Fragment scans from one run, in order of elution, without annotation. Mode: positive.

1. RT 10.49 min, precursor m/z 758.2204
415.0350: 14; 356.0703: 12; 355.0671: 24; 342.0172: 20; 341.0181: 79; 326.9635: 12; 282.0509: 13; 281.0508: 100; 267.0000: 18; 221.0840: 56; 207.0313: 21; 148.0662: 15; 147.0645: 66; 73.0466: 54

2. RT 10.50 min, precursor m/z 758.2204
417.0320: 13; 355.0699: 15; 343.0124: 15; 342.0182: 17; 341.0171: 69; 326.9629: 10; 283.0468: 17; 282.0525: 39; 281.0504: 71; 222.0850: 12; 221.0829: 14; 207.0327: 18; 147.0640: 79; 73.0464: 100

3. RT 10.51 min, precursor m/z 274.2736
274.2720: 100; 258.2669: 13; 256.2616: 15; 212.2364: 14; 88.0764: 60; 71.0839: 26

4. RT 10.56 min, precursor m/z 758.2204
758.2199: 41; 505.1053: 31; 504.1115: 38; 503.1075: 74; 430.0892: 31; 429.0877: 56; 417.0409: 14; 415.0345: 16; 355.0690: 41; 341.0176: 18; 283.0491: 20; 282.0508: 33; 281.0508: 100; 221.0839: 30

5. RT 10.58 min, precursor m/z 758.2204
758.2188: 34; 505.1054: 19; 504.1080: 29; 503.1055: 55; 430.0880: 17; 429.0885: 27; 415.0334: 10; 357.0659: 13; 355.0681: 24; 341.0160: 13; 283.0471: 11; 282.0512: 18; 281.0503: 100; 221.0833: 18

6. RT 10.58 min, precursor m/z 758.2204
417.0304: 11; 415.0354: 14; 356.0673: 16; 343.0127: 19; 342.0189: 13; 341.0165: 66; 283.0509: 19; 282.0520: 24; 281.0503: 99; 266.9971: 12; 221.0841: 36; 207.0318: 20; 147.0647: 71; 73.0463: 100

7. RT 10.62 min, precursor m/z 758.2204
758.2225: 62; 505.1070: 27; 504.1084: 40; 503.1061: 40; 431.0839: 19; 430.0873: 28; 429.0872: 44; 415.0343: 15; 355.0690: 26; 341.0181: 13; 295.1001: 15; 282.0531: 41; 281.0522: 100; 221.0838: 29

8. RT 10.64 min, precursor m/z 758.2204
758.2230: 55; 505.1070: 36; 504.1076: 64; 503.1080: 62; 431.0901: 22; 429.0877: 73; 415.0360: 35; 355.0693: 38; 341.0166: 21; 282.0500: 42; 281.0503: 100; 221.0821: 33; 147.0652: 22; 73.0476: 26

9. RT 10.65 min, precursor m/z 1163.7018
1163.7013: 100; 1160.3929: 6; 520.1899: 1; 520.1415: 18

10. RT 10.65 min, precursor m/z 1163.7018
1163.7117: 100; 1117.7128: 2; 1074.7341: 5; 1073.7052: 9; 1036.7048: 11; 1031.7264: 9; 752.3907: 15; 729.0302: 4; 594.1705: 13; 441.2985: 5; 277.2108: 15; 173.1279: 31; 161.1154: 18

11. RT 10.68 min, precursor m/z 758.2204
758.2177: 32; 505.1054: 23; 504.1069: 35; 503.1064: 63; 431.0906: 11; 430.0899: 39; 429.0882: 27; 355.0693: 28; 341.0160: 29; 282.0506: 18; 281.0504: 100; 223.0821: 18; 221.0829: 17; 73.0471: 11

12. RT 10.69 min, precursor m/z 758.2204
758.2209: 61; 505.0974: 18; 504.1071: 18; 503.1069: 89; 429.0870: 45; 415.0375: 26; 355.0677: 34; 341.0192: 28; 295.1018: 24; 283.0515: 18; 282.0477: 24; 281.0514: 100; 221.0843: 19; 73.0457: 16

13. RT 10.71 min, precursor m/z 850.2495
430.0881: 12; 429.0869: 13; 357.0681: 39; 356.0693: 41; 355.0696: 100; 342.0183: 20; 341.0175: 48; 281.0510: 58; 268.9978: 15; 266.9993: 31; 223.0628: 30; 221.0833: 13; 147.0649: 14; 73.0463: 67

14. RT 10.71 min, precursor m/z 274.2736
274.2699: 100; 212.2366: 20; 109.0994: 42; 57.0686: 3

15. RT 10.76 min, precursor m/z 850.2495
520.1414: 25; 519.1378: 15; 447.1223: 28; 445.1196: 76; 429.0896: 20; 373.0933: 19; 372.0990: 21; 371.1010: 100; 357.0676: 13; 356.0683: 27; 355.0684: 64; 298.0829: 13; 281.0482: 29; 224.0555: 15

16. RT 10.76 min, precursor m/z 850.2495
598.4880: 7; 400.9841: 5; 355.0662: 12; 343.0112: 12; 341.0194: 13; 337.2007: 7; 281.0504: 24; 268.9916: 14; 266.9998: 18; 223.0627: 17; 207.0319: 18; 74.0481: 16; 73.0465: 100; 57.0690: 8

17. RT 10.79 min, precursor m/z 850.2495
412.3759: 50; 375.1924: 34; 356.0767: 29; 341.0213: 40; 313.2144: 58; 283.0465: 49; 282.0527: 25; 268.0046: 47; 267.0022: 62; 223.0603: 65; 207.0312: 88; 95.0839: 31; 75.0446: 55; 73.0466: 100

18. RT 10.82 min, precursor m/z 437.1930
437.1967: 100; 372.1609: 15; 243.1386: 6; 239.1500: 15; 198.1273: 8; 195.1201: 10; 185.1577: 11; 133.0853: 53; 89.0627: 12; 69.0683: 15; 59.0490: 12

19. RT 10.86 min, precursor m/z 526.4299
508.5103: 3; 508.4782: 10; 482.3997: 27; 392.9784: 13; 377.3554: 5; 327.6830: 6; 327.2031: 100; 326.3038: 14; 271.2576: 6; 177.1102: 27; 133.0845: 66; 89.0597: 61

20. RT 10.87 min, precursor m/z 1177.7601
1177.7584: 100; 715.5088: 7; 575.5056: 13; 445.8140: 11; 411.9598: 8; 395.2378: 11; 227.1670: 15

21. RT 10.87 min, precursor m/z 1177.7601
1132.7566: 23; 1088.7349: 25; 1087.7573: 100; 1086.5035: 42; 998.7737: 56; 997.7598: 47; 832.5215: 27; 805.5012: 70; 777.4649: 23; 713.5012: 26; 625.5144: 29; 377.2281: 41; 337.1924: 21; 95.0838: 72

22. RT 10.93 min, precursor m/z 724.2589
479.0930: 36; 425.3207: 45; 419.0880: 53; 417.0769: 35; 406.0779: 32; 357.0621: 35; 346.1187: 81; 345.1129: 100; 343.0609: 34; 329.1096: 66; 271.0934: 50; 209.0812: 62; 95.0850: 51; 73.0461: 66

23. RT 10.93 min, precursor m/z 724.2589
409.1451: 13; 369.2213: 24; 329.0064: 14; 327.0373: 22; 284.0975: 13; 272.0986: 18; 271.0935: 13; 209.0796: 25; 194.0482: 20; 169.1010: 14; 147.0642: 16; 136.0620: 32; 135.0628: 100; 93.0675: 26

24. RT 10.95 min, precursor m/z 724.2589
479.0978: 15; 419.0807: 27; 417.0861: 41; 407.1291: 15; 347.1178: 21; 347.0930: 12; 346.1146: 33; 345.1161: 100; 283.0984: 35; 281.0493: 12; 272.0972: 16; 271.0944: 25; 197.0773: 25; 135.0599: 23

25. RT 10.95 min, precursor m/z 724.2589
346.1122: 9; 345.1183: 26; 329.0840: 14; 284.1025: 13; 283.1033: 7; 268.0684: 14; 267.0664: 23; 209.0813: 10; 198.0777: 10; 197.0776: 45; 193.0491: 21; 137.0578: 7; 136.0652: 18; 135.0616: 100

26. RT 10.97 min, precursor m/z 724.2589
479.0982: 33; 420.0886: 14; 417.0876: 24; 407.1324: 24; 355.0632: 13; 346.1154: 40; 345.1154: 100; 344.0685: 16; 283.0987: 41; 282.0461: 12; 271.0952: 26; 135.0619: 12; 107.0296: 15; 59.0498: 15

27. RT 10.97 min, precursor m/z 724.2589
418.0798: 9; 407.1269: 10; 389.0537: 10; 346.1171: 10; 283.0973: 19; 271.0954: 15; 268.0663: 18; 267.0679: 26; 221.0838: 11; 209.0802: 29; 197.0772: 54; 193.0488: 19; 137.0563: 13; 135.0602: 100

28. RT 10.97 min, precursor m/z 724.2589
327.0349: 13; 271.0998: 20; 269.9916: 7; 269.0715: 11; 268.0675: 10; 267.0676: 36; 210.0851: 21; 198.0781: 8; 197.0763: 25; 194.0488: 7; 193.0486: 27; 136.0635: 21; 135.0623: 100; 73.0461: 17

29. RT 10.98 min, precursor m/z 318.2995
318.2978: 100; 256.2628: 42; 201.1263: 4; 102.0904: 17; 89.0584: 17

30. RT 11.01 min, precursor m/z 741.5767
741.5754: 98; 701.5754: 25; 457.4440: 39; 348.2259: 46; 347.2186: 100; 319.2216: 7; 235.2019: 35

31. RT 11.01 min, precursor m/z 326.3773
326.3759: 100; 308.2287: 19; 225.1618: 30; 178.1294: 30; 133.0850: 43; 62.0595: 29

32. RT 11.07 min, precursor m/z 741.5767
741.5777: 100; 725.6473: 21; 600.4026: 21; 583.4119: 20; 538.5058: 14; 498.4211: 20; 485.3698: 8; 483.2508: 54; 347.2209: 8; 337.2695: 22; 241.1001: 14; 197.0757: 35; 72.0895: 45

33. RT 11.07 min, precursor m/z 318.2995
318.2957: 100; 257.2731: 7; 256.2650: 20; 88.0748: 32

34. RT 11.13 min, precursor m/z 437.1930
437.1964: 60; 240.1460: 11; 239.1470: 9; 230.1973: 9; 133.0845: 33; 89.0592: 100

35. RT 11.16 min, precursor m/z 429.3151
429.3140: 58; 327.9614: 34; 191.1425: 50; 157.1499: 2; 157.0983: 100; 94.0733: 34; 73.0484: 29

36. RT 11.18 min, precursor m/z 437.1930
437.1898: 100; 425.1487: 4; 365.8089: 14; 239.1486: 30; 177.1100: 32; 134.0947: 2; 119.0850: 2; 109.0632: 37; 89.0590: 63

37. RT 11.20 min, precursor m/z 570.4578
507.4764: 5; 471.4565: 7; 402.2735: 45; 373.2292: 19; 372.2292: 16; 371.2240: 60; 283.1786: 15; 133.0841: 100; 89.0593: 59

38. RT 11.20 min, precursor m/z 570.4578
557.7880: 10; 516.4556: 22; 283.2601: 43; 204.1816: 8; 153.0518: 18; 130.1550: 56; 89.1019: 2; 89.0580: 100; 87.9765: 21; 87.0428: 59; 57.0690: 93

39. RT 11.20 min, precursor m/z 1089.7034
1089.7057: 100; 852.5286: 11; 720.2336: 7; 370.2273: 5

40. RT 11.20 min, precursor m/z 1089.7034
1089.7050: 100; 1083.5615: 7; 1073.6066: 8; 1043.6903: 8; 882.2524: 2; 882.1192: 17; 797.3764: 6; 735.4834: 12; 433.3112: 7; 297.1772: 9

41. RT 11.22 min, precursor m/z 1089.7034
1089.6991: 100; 807.4486: 7; 804.4850: 8; 409.2623: 20

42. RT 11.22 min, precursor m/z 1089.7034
1089.7063: 68; 1044.6875: 46; 1043.6802: 63; 951.6818: 100; 703.4749: 73; 657.4711: 39; 409.2162: 47; 379.2412: 80; 363.2117: 39; 277.2135: 80; 259.2019: 88; 168.1349: 45; 125.0216: 65; 67.0539: 59

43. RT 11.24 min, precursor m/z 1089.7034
1089.7009: 100; 1043.6793: 14; 703.4729: 18

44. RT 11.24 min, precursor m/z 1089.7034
1089.6980: 100; 1071.7827: 11; 1043.6996: 14; 834.4543: 30; 704.4803: 5; 703.4694: 14; 322.2718: 31

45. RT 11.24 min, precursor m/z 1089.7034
1089.6946: 100; 1044.6973: 40; 1032.5610: 23; 703.4796: 35; 471.3068: 92; 410.2271: 22; 409.2173: 62; 363.2130: 59; 277.2221: 22; 227.0718: 93; 155.1028: 84; 123.0379: 29; 109.0990: 32; 73.0454: 35

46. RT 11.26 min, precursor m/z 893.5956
849.5831: 33; 547.3258: 27; 519.2789: 37; 463.2309: 100; 421.2238: 33; 377.2274: 40; 363.2147: 82; 349.2311: 57; 308.1233: 46; 195.0625: 57; 177.0870: 31; 175.0907: 44; 168.1080: 75; 137.0957: 83

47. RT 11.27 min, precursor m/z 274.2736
274.2759: 100; 207.2084: 16; 102.0907: 100; 88.0747: 88; 70.0649: 43

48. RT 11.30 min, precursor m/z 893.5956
736.4594: 42; 707.4633: 35; 617.4049: 36; 577.3241: 41; 567.3369: 42; 533.3403: 100; 519.3262: 50; 421.2186: 61; 349.2337: 54; 277.2177: 64; 266.1454: 42; 253.0676: 78; 240.0597: 69; 195.1026: 67

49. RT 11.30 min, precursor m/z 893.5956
793.7235: 55; 600.5087: 54; 577.3285: 56; 534.3040: 52; 533.3041: 56; 521.2664: 55; 435.2210: 59; 366.1602: 62; 353.2304: 100; 333.2049: 67; 309.1311: 69; 267.0769: 61; 229.1553: 64; 67.0527: 69

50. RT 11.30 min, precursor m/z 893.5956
690.4569: 34; 494.3181: 25; 463.3037: 86; 398.1848: 42; 377.2206: 38; 349.1969: 46; 293.1339: 20; 195.2360: 22; 195.0955: 76; 181.0447: 100; 135.1154: 47; 93.0682: 20; 73.0643: 40; 67.0556: 57

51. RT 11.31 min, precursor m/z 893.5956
735.4620: 46; 659.4342: 56; 599.4955: 36; 593.3228: 55; 565.3351: 24; 547.3176: 100; 534.3053: 30; 533.3091: 16; 463.2307: 34; 436.2452: 25; 377.2330: 32; 368.1307: 17; 364.1822: 54; 333.2034: 26

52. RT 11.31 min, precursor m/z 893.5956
597.4859: 38; 596.4494: 42; 547.3277: 47; 537.6271: 47; 419.1974: 35; 377.2272: 52; 365.1572: 50; 349.2320: 40; 321.9617: 33; 309.1270: 54; 253.0619: 52; 189.1240: 60; 181.0454: 92; 81.0708: 100

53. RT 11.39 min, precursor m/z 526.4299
471.4561: 45; 371.2223: 54; 328.2049: 18; 328.0983: 4; 328.0291: 6; 327.2040: 97; 271.2476: 42; 203.1107: 45; 133.0845: 55; 131.0670: 3; 89.0610: 100

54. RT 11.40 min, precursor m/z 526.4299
453.1076: 11; 414.3775: 30; 219.1961: 14; 208.1088: 21; 189.7736: 3; 165.0715: 9; 163.1354: 34; 162.1253: 41; 132.0875: 35; 105.0688: 49; 90.0605: 44; 89.0577: 100; 81.0682: 22; 57.0692: 39

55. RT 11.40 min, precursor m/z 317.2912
256.2603: 100; 212.2368: 86; 89.0593: 30; 62.0602: 90

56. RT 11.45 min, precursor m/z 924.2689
520.1354: 11; 447.1167: 16; 446.1198: 18; 445.1196: 47; 430.0930: 29; 429.0855: 65; 373.0982: 19; 372.1005: 57; 371.1008: 100; 357.0699: 16; 356.0674: 32; 355.0690: 88; 281.0510: 24; 224.0615: 11

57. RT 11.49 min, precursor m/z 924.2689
519.1386: 13; 447.1181: 13; 445.1206: 45; 430.0881: 19; 429.0882: 44; 373.0973: 24; 372.1007: 23; 371.1000: 100; 355.0700: 76; 343.0144: 11; 297.0831: 20; 281.0494: 21; 223.0626: 13; 221.0845: 15

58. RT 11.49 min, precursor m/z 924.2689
430.0880: 8; 371.0992: 17; 357.0648: 17; 356.0698: 53; 355.0696: 100; 343.0196: 8; 342.0154: 13; 341.0179: 51; 281.0512: 30; 266.9984: 10; 223.0639: 24; 221.0855: 14; 147.0655: 10; 73.0468: 41

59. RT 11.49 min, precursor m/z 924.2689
356.0706: 10; 355.0684: 25; 342.0158: 12; 341.0191: 18; 326.9640: 7; 282.0474: 6; 281.0509: 33; 267.9993: 15; 266.9984: 59; 223.0626: 14; 221.0863: 7; 207.0310: 20; 147.0649: 25; 73.0467: 100

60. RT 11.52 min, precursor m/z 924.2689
431.0827: 14; 430.0891: 31; 429.0896: 29; 374.0925: 16; 357.0685: 38; 356.0702: 32; 355.0718: 95; 343.0125: 18; 342.0146: 26; 341.0170: 37; 298.0841: 21; 281.0501: 57; 73.0460: 100; 69.0688: 23

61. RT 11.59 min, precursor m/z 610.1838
401.9811: 37; 400.9780: 15; 357.0677: 10; 356.0641: 11; 355.0692: 18; 327.9624: 10; 281.0513: 16; 268.9937: 16; 267.9953: 31; 266.9974: 28; 222.0834: 11; 221.0823: 32; 74.0511: 16; 73.0462: 100

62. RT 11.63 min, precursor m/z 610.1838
610.1831: 14; 533.4662: 16; 357.0676: 48; 356.0743: 38; 355.0692: 100; 284.2648: 9; 284.0474: 7; 283.0449: 18; 282.0538: 8; 281.0501: 29; 255.2277: 15; 221.0853: 17; 208.0287: 14; 73.0468: 23

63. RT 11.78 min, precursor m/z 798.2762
479.1021: 23; 421.1396: 15; 420.1343: 61; 419.1328: 84; 346.1147: 15; 345.1146: 54; 283.0976: 69; 271.0448: 16; 270.0480: 23; 269.0479: 19; 198.0778: 45; 197.0769: 100; 135.0623: 54; 73.0452: 20

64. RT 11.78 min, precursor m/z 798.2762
346.1216: 11; 345.1151: 31; 342.0162: 21; 341.0154: 14; 284.1015: 15; 283.0991: 35; 271.0958: 16; 270.0441: 13; 269.0445: 26; 266.9529: 10; 207.0325: 18; 198.0796: 13; 197.0768: 84; 135.0616: 100

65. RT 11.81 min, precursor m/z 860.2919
802.6509: 15; 598.4880: 18; 403.0322: 21; 346.1131: 48; 329.0810: 30; 271.0956: 29; 267.0659: 20; 221.0841: 16; 207.0302: 31; 197.0768: 100; 136.0649: 18; 135.0630: 56; 131.0831: 23; 83.0844: 30

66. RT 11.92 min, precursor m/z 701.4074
701.4054: 100; 663.4531: 5; 605.4673: 12; 504.3112: 12; 503.1041: 12; 495.4359: 9; 447.1207: 5; 430.0995: 9; 399.2266: 12; 355.0607: 13; 297.0800: 7; 199.1538: 4; 159.0796: 9; 99.1173: 4

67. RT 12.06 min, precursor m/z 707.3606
707.3597: 100; 683.4952: 5; 663.4442: 10; 661.3165: 19; 551.3228: 12; 522.3795: 3; 393.2339: 10; 244.2641: 13

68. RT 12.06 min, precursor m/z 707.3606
707.3701: 100; 587.4139: 9; 496.2697: 33

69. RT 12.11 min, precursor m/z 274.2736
274.2718: 100; 256.2619: 44; 230.2500: 9; 212.2354: 17; 88.0962: 2; 88.0747: 63; 59.9907: 52

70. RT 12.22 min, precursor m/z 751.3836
394.3097: 100

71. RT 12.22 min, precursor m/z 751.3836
751.3810: 100; 609.3140: 26; 597.3838: 15; 515.2717: 3; 184.2066: 62; 135.1166: 34; 109.0990: 42; 57.0524: 11

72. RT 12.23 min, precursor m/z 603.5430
603.5460: 100; 458.3603: 30; 407.3310: 7; 247.2388: 18; 239.1554: 24

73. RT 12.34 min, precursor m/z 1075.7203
1075.7218: 100; 969.6665: 3; 613.4772: 13; 447.1166: 18; 340.9556: 14; 109.0250: 21

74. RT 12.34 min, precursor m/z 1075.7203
1075.7257: 100; 985.7251: 12; 745.5520: 13; 727.4750: 18; 716.4294: 5; 704.4753: 16; 644.4549: 20; 575.3466: 8; 441.2912: 2; 409.2234: 13; 373.0900: 14; 371.0972: 5; 266.9961: 23; 133.0858: 18

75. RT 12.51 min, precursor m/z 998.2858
520.1349: 13; 504.1073: 23; 503.1072: 20; 447.1218: 25; 446.1191: 15; 445.1180: 47; 429.0864: 26; 373.1011: 13; 372.1020: 33; 371.1019: 100; 355.0691: 65; 297.0815: 22; 281.0497: 23; 223.0624: 12

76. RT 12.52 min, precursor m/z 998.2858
430.0859: 32; 429.0854: 92; 371.0976: 41; 357.0676: 37; 356.0723: 57; 355.0691: 100; 342.0191: 24; 341.0172: 57; 283.0495: 20; 282.0511: 25; 281.0499: 62; 266.9975: 49; 223.0627: 19; 73.0459: 37

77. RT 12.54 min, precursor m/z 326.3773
326.3738: 100; 257.1354: 4; 186.2218: 17; 173.1321: 33; 161.1314: 8; 108.0778: 5; 89.0823: 2; 89.0618: 24

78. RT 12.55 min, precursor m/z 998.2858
504.1050: 18; 503.1046: 41; 446.1199: 28; 445.1197: 41; 431.0838: 16; 430.0912: 20; 429.0871: 51; 373.0974: 18; 372.0987: 43; 371.0990: 100; 356.0696: 17; 355.0696: 52; 281.0502: 14; 223.0629: 15

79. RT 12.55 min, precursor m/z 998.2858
431.0860: 22; 430.0863: 23; 429.0888: 46; 372.0978: 19; 371.1044: 25; 357.0652: 37; 356.0680: 36; 355.0706: 100; 342.0165: 18; 341.0175: 53; 281.0497: 79; 221.0798: 17; 147.0657: 17; 73.0477: 34

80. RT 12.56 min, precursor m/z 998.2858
357.0678: 7; 356.0703: 7; 355.0694: 42; 342.0174: 11; 341.0175: 31; 282.0504: 13; 281.0493: 23; 267.9979: 11; 266.9984: 42; 223.0627: 15; 207.0325: 10; 147.0639: 21; 74.0450: 7; 73.0462: 100

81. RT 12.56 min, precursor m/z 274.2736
274.2769: 100; 256.2625: 56; 212.2390: 31; 153.1004: 45; 145.1016: 36; 85.0974: 26; 83.0134: 17

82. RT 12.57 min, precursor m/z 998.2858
965.2437: 13; 504.1042: 12; 503.1056: 26; 447.1155: 13; 446.1190: 39; 445.1187: 66; 429.0863: 58; 373.0976: 23; 372.1024: 42; 371.0998: 100; 356.0687: 14; 355.0697: 60; 297.0815: 15; 223.0632: 17

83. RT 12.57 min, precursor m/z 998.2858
430.0874: 12; 429.0868: 23; 371.0999: 26; 357.0681: 21; 356.0700: 52; 355.0696: 100; 341.0187: 47; 297.0789: 7; 282.0515: 14; 281.0500: 59; 266.9991: 22; 223.0683: 11; 221.0837: 16; 73.0460: 11

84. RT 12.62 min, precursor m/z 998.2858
686.4579: 23; 427.2020: 31; 355.0673: 22; 341.0155: 53; 282.0516: 36; 281.0476: 35; 267.9978: 26; 266.9978: 81; 223.0643: 28; 207.0320: 30; 199.1510: 26; 174.1359: 23; 147.0651: 56; 73.0475: 100

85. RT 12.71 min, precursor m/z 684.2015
684.2095: 35; 431.0822: 32; 430.0893: 72; 429.0872: 100; 357.0784: 22; 356.0701: 24; 355.0688: 86; 342.0171: 19; 341.0158: 53; 295.0993: 27; 281.0492: 35; 223.0851: 17; 221.0854: 30; 73.0465: 29

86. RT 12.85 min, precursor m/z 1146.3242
1146.3275: 29; 1113.2855: 43; 504.1082: 35; 503.1054: 29; 445.1186: 96; 430.0865: 30; 429.0874: 95; 373.0963: 50; 372.1014: 78; 371.0988: 100; 357.0627: 33; 355.0678: 87; 282.0502: 28; 281.0494: 40

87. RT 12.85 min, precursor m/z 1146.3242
431.0871: 13; 430.0886: 16; 429.0882: 56; 372.1044: 12; 371.1012: 23; 357.0736: 17; 356.0674: 21; 355.0698: 100; 341.0170: 30; 282.0494: 11; 281.0493: 40; 267.0001: 10; 223.0628: 8; 73.0455: 28

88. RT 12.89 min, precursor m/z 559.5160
559.5159: 100; 383.9818: 5

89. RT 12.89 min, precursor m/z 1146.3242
1111.2876: 17; 577.1306: 18; 503.0981: 21; 447.1193: 29; 446.1186: 29; 445.1211: 26; 430.0888: 22; 429.0909: 40; 372.0981: 25; 371.0988: 100; 356.0686: 30; 355.0694: 39; 295.1015: 20; 281.0502: 22

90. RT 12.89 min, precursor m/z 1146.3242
446.1201: 20; 431.0888: 18; 430.0866: 32; 429.0861: 36; 372.1038: 19; 371.1025: 36; 357.0689: 14; 356.0693: 41; 355.0687: 100; 341.0163: 16; 281.0505: 49; 223.0626: 16; 221.0843: 24; 73.0466: 25

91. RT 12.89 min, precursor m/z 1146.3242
357.0673: 22; 356.0713: 26; 355.0696: 83; 343.0132: 49; 342.0181: 25; 341.0161: 55; 282.0544: 15; 281.0513: 55; 266.9983: 100; 223.0640: 31; 221.0834: 21; 207.0332: 23; 147.0651: 38; 73.0468: 84

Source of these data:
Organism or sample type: Tunicata
MS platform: 6545 Q-TOF LC/MS
Preparation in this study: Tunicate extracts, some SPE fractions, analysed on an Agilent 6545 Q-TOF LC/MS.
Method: Agilent 6545 Q-TOF LC/MS
Material: tunicate
Title: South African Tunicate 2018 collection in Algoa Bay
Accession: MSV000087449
